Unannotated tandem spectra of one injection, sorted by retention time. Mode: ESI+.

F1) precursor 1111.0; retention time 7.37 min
m/e  Int.
135.0  13
159.0  15
220.0  13
288.9  14
305.5  13
337.4  12
372.2  12
454.9  86
455.9  20
456.9  60
457.9  24
458.9  12
472.9  96
473.9  25
474.8  12
474.9  89
475.9  29
476.9  40
502.7  12
507.8  12
554.0  15
554.9  15
555.0  999
555.7  17
556.0  316
556.6  13
557.0  745
557.2  16
557.9  16
558.0  201
559.0  152
559.3  12
560.0  46
560.8  13
561.0  14
741.8  15

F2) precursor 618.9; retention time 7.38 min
m/e  Int.
192.2  42
307.9  27
453.2  24
458.3  23
458.9  22
479.9  24
483.5  32
486.9  23
489.8  27
491.6  23
538.7  24
566.5  23
577.0  999
577.1  20
577.9  21
578.0  269
579.0  629
579.9  31
580.0  201
580.3  24
581.0  172
581.9  22
582.0  20
582.1  24
595.0  33

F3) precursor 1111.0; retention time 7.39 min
m/e  Int.
94.0  27
159.0  26
226.9  35
247.1  36
257.5  25
285.9  25
311.9  31
356.8  36
428.9  25
430.9  19
437.8  29
454.9  123
455.9  29
456.9  68
457.9  49
472.9  81
473.9  26
474.9  96
476.9  27
477.9  30
519.3  29
554.7  36
554.9  26
555.0  999
555.8  29
556.0  253
557.0  667
558.0  139
559.0  145
559.2  28
560.0  52
560.4  26
561.0  31
580.0  19
1015.9  29
1020.8  27

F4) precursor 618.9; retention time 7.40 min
m/e  Int.
135.1  42
216.9  41
220.9  54
261.9  37
331.9  38
346.9  37
362.9  42
388.8  37
407.2  37
510.8  36
536.3  35
571.2  37
575.0  35
576.9  29
577.0  999
577.2  49
578.0  305
578.9  36
579.0  710
580.0  187
581.0  101
582.0  25
584.3  24
595.3  41
619.0  46

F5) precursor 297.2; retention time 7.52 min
m/e  Int.
159.0  64
169.1  104
182.2  118
183.1  94
188.1  74
189.2  88
227.0  76
229.0  82
251.9  82
257.2  86
257.2  94
263.2  112
297.1  94
297.2  999

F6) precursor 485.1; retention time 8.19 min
m/e  Int.
100.1  20
137.1  28
204.9  22
232.1  30
247.9  22
251.1  23
269.0  26
293.2  23
352.9  17
400.8  20
412.6  29
418.9  27
436.9  22
443.2  22
446.0  21
447.7  27
457.4  20
471.3  31
482.8  20
483.3  21
483.3  21
485.1  999
485.3  18
485.3  19

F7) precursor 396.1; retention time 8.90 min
m/e  Int.
123.9  61
154.1  71
174.7  88
183.2  74
196.0  67
197.0  69
198.0  116
199.1  133
229.0  59
231.1  61
236.9  61
271.2  81
291.2  76
301.2  62
302.9  64
319.0  62
339.0  79
362.1  74
363.1  89
363.5  64
363.8  61
364.1  99
374.1  81
394.1  51
394.3  69
394.3  84
396.1  999

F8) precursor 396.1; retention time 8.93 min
m/e  Int.
153.1  21
167.1  51
194.2  21
196.0  20
198.0  111
199.0  52
225.1  20
235.1  23
247.0  22
254.5  25
271.2  25
285.0  21
292.0  36
299.3  20
305.4  21
315.5  20
319.1  27
325.1  25
329.2  22
330.1  33
332.1  34
353.3  23
360.9  22
361.1  43
362.1  68
362.2  20
362.9  24
363.1  33
364.1  126
365.1  48
381.1  35
393.1  23
393.3  22
394.1  36
394.3  20
396.1  999

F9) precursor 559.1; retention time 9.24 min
m/e  Int.
133.0  27
159.0  28
213.1  23
216.9  23
228.0  22
240.9  27
299.1  25
301.2  32
307.8  31
307.9  24
343.9  24
344.0  23
352.9  28
374.1  26
419.9  22
422.0  22
437.2  25
447.1  23
462.9  24
492.1  35
518.7  33
525.8  26
538.5  30
555.8  26
557.1  24
557.4  16
558.9  26
559.1  999
559.2  24
559.4  33

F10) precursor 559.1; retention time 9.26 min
m/e  Int.
201.0  17
208.9  17
227.0  20
230.1  17
301.2  16
347.9  18
362.8  15
456.9  15
459.4  15
477.7  15
485.9  18
488.0  15
489.9  16
491.7  15
492.2  17
497.1  16
555.9  26
556.3  16
557.4  10
557.6  18
559.1  999
559.3  14
559.4  24
559.5  41

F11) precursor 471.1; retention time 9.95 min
m/e  Int.
116.1  187
159.0  52
172.1  460
173.1  55
219.3  66
268.0  58
270.0  64
286.0  63
288.0  63
300.0  69
336.9  72
381.8  55
395.2  104
401.8  66
403.9  54
415.3  54
421.5  54
426.0  60
468.3  75
469.4  57
470.9  64
471.0  66
471.1  999
471.2  64
471.3  117
471.5  45

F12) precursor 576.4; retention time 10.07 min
m/e  Int.
149.0  61
159.0  54
227.0  175
235.0  47
243.9  54
260.9  39
294.9  48
296.1  58
345.8  45
430.9  47
442.9  40
519.8  47
543.4  48
560.2  48
565.9  66
566.4  66
573.4  38
573.9  93
574.4  87
574.5  44
576.3  41
576.4  999
576.6  47

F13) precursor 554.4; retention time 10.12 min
m/e  Int.
127.2  45
159.0  85
181.1  47
217.1  42
230.9  48
267.1  40
285.0  46
339.1  44
352.9  46
355.2  40
406.9  40
417.2  38
417.2  59
417.8  45
420.9  40
421.2  45
430.9  32
430.9  56
488.9  40
541.0  45
543.4  40
543.9  49
551.7  53
551.9  70
554.4  999
554.7  67

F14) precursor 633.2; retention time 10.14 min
m/e  Int.
135.0  23
159.0  60
160.0  26
220.9  28
227.0  171
228.0  23
271.0  26
276.0  23
277.1  21
294.9  23
297.9  22
329.3  26
352.0  26
362.9  145
363.0  23
371.2  34
372.1  23
373.1  26
423.3  21
430.9  114
431.9  46
432.9  26
498.9  54
566.9  36
580.1  26
582.9  30
598.4  26
598.9  23
599.4  23
599.4  26
605.2  24
626.9  28
630.4  25
631.4  25
633.2  999
633.4  56

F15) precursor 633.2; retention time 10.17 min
m/e  Int.
159.0  42
227.0  140
227.0  22
230.4  22
235.6  21
252.9  21
285.0  24
293.0  22
296.3  21
329.2  16
358.1  23
362.9  173
363.9  26
374.1  21
430.9  109
431.9  19
431.9  28
465.2  45
496.9  23
498.9  31
498.9  16
499.9  18
565.1  21
566.9  38
586.0  33
598.3  24
598.4  21
627.2  30
630.7  19
631.4  28
631.4  47
633.0  22
633.2  999
633.3  41
633.3  21
633.4  45

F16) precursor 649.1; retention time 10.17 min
m/e  Int.
108.0  85
121.0  77
227.0  212
227.0  83
243.9  145
329.2  118
336.9  79
341.3  106
362.9  71
422.9  69
447.9  110
465.3  71
528.9  83
578.0  71
647.4  49
649.1  999
649.2  63
649.4  92
649.5  59

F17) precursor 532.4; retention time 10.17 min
m/e  Int.
195.1  124
227.0  87
227.5  72
243.9  83
254.1  85
263.1  91
270.8  87
314.2  103
320.7  93
329.2  136
380.3  81
418.2  87
425.1  72
453.8  79
465.2  209
466.2  81
521.9  87
529.4  124
529.9  85
530.4  58
532.3  72
532.4  999
532.5  97
532.8  89

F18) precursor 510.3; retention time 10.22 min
m/e  Int.
159.0  102
185.1  86
188.1  80
227.0  108
232.6  84
241.1  104
278.9  82
297.3  88
464.1  91
474.3  117
475.4  84
499.9  164
500.3  117
507.4  95
508.4  102
510.3  999

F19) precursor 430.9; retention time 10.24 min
m/e  Int.
56.0  63
85.7  88
159.0  99
179.0  88
184.9  47
204.1  72
211.0  74
216.9  63
226.8  74
227.0  999
228.0  115
229.0  67
252.9  65
294.9  50
311.3  70
322.8  67
360.9  67
362.9  79
388.8  77
409.3  67
427.3  70
428.2  76
428.3  110
428.4  68
429.3  68
431.3  43

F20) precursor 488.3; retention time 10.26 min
m/e  Int.
135.0  55
159.0  73
216.9  91
227.0  147
284.9  50
352.9  103
354.9  59
362.2  62
421.9  53
440.9  58
485.1  44
486.4  53
488.2  90
488.3  999

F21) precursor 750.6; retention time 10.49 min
m/e  Int.
65.9  70
159.0  84
171.0  77
189.0  66
216.9  66
218.9  73
227.0  228
277.8  72
301.1  110
302.1  59
325.0  66
358.4  73
360.3  88
362.9  64
381.3  64
393.3  61
394.3  77
413.3  999
413.4  70
413.9  83
414.3  533
414.3  73
415.3  70
430.9  92
447.9  44
462.9  79
480.1  75
498.9  66
614.8  68
641.2  75
695.3  72
709.2  68
709.3  68

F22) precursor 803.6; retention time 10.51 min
m/e  Int.
159.0  82
199.0  119
226.7  77
227.0  228
255.0  80
259.9  77
294.9  96
301.1  140
302.2  67
329.2  103
329.6  113
335.9  75
348.8  77
362.9  126
365.6  73
373.5  107
412.8  82
413.3  999
414.3  348
415.3  149
430.9  109
465.3  77
466.2  94
542.2  77
566.9  57
624.9  80
634.9  138
636.9  73
665.0  73
702.9  98
766.5  109
770.8  94
800.1  63
800.8  88
801.1  82
803.7  80

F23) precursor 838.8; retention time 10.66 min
m/e  Int.
92.0  100
130.0  54
159.0  238
160.0  55
200.9  55
227.0  999
227.9  81
229.0  55
284.9  54
294.9  115
362.9  254
363.9  128
378.9  89
420.9  54
430.9  384
431.9  48
479.2  61
497.4  61
498.9  161
515.9  60
540.9  77
566.9  366
567.9  75
568.9  92
634.9  341
674.8  57
702.9  346
703.9  85
704.9  65
705.9  58
709.3  57
749.9  74
763.8  65
770.8  80
776.8  54
838.6  68

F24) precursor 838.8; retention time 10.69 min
m/e  Int.
129.0  76
135.0  76
158.9  70
159.0  306
201.0  78
227.0  999
228.0  72
228.9  83
271.0  96
294.9  91
296.0  113
361.8  74
362.9  165
366.0  80
430.9  530
431.9  130
434.9  78
436.4  72
437.2  100
442.9  89
466.2  74
498.9  350
499.9  74
566.9  760
567.9  145
568.9  128
568.9  78
634.9  111
635.9  93
702.9  517
703.9  78
749.8  72
770.9  352
771.9  87
834.6  76
838.6  120

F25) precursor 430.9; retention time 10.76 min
m/e  Int.
69.4  29
122.1  25
159.0  102
201.9  23
218.9  27
227.0  999
227.0  42
227.1  22
228.0  106
229.0  23
275.3  22
294.9  34
334.1  32
362.9  42
363.2  22
428.1  24
428.3  21
429.3  45

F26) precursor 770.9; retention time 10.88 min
m/e  Int.
67.9  87
119.8  76
159.0  382
160.0  63
174.9  71
189.8  69
195.0  81
216.9  69
218.9  76
227.0  999
228.0  89
229.0  51
294.9  49
298.9  81
355.0  67
362.9  284
386.5  78
389.8  65
430.9  503
498.9  373
499.0  72
499.9  54
518.6  78
566.9  230
567.9  78
568.9  47
634.9  197
635.9  105
702.9  141
728.8  74
766.5  81

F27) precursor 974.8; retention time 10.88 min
m/e  Int.
159.0  103
215.1  103
227.0  999
228.0  135
271.0  81
294.9  137
357.1  79
362.9  225
386.9  90
420.9  63
422.9  74
430.9  135
431.0  83
431.9  151
498.9  187
499.9  81
556.9  90
566.9  65
634.9  97
635.9  85
678.0  88
700.2  79
702.9  236
704.9  241
711.5  83
718.8  101
770.9  187
772.8  92
804.8  106
838.8  351
839.8  95
840.8  158
842.8  88
877.8  110
906.8  56
971.7  95

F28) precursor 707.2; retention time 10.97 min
m/e  Int.
159.0  21
169.9  12
174.9  12
216.9  12
218.9  14
227.0  51
229.0  12
229.1  14
232.9  11
243.9  12
263.1  22
294.9  13
299.0  16
352.9  12
362.9  41
373.1  16
430.9  33
431.9  20
432.9  18
435.1  21
442.8  13
472.9  13
497.8  12
498.9  14
499.9  15
501.0  13
556.9  12
559.9  12
566.9  13
568.9  12
619.9  12
704.2  13
705.5  14
707.1  13
707.2  999
707.3  19

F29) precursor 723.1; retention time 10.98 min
m/e  Int.
159.0  40
201.0  52
227.0  217
228.0  34
252.9  46
332.0  49
336.9  40
362.9  78
371.2  42
378.9  46
430.9  106
432.9  74
447.9  51
448.9  40
451.2  40
453.0  52
456.9  54
471.0  46
515.9  40
517.9  36
528.4  37
566.9  27
583.9  30
589.8  40
609.2  43
629.9  52
651.9  54
672.8  60
717.1  44
719.5  45
721.5  93
723.0  38
723.1  999
723.5  36

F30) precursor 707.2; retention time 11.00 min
m/e  Int.
98.2  38
115.9  39
159.0  50
227.0  120
229.0  38
244.9  40
255.2  35
264.1  49
266.0  52
294.9  55
301.3  40
329.3  50
354.9  36
358.1  49
362.9  67
363.9  35
395.9  49
420.9  39
427.3  45
430.9  68
431.9  94
432.9  63
437.2  38
448.8  35
499.9  41
515.9  48
533.3  43
557.9  43
566.9  39
584.1  47
590.8  40
602.9  38
640.4  48
702.9  36
705.5  103
707.2  999

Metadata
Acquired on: maXis
Preparation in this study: Compounds in DMSO at 10 mM, pooled from plate wells, analysed by LC-MS/MS on a maXis qTOF.
Extract: DMSO
Source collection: NIH clinical collection plate
Material: pooled drug library compounds in DMSO
Run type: standard
Title: FDA(Selleckchemicals) NIHcollectionIandII
MassIVE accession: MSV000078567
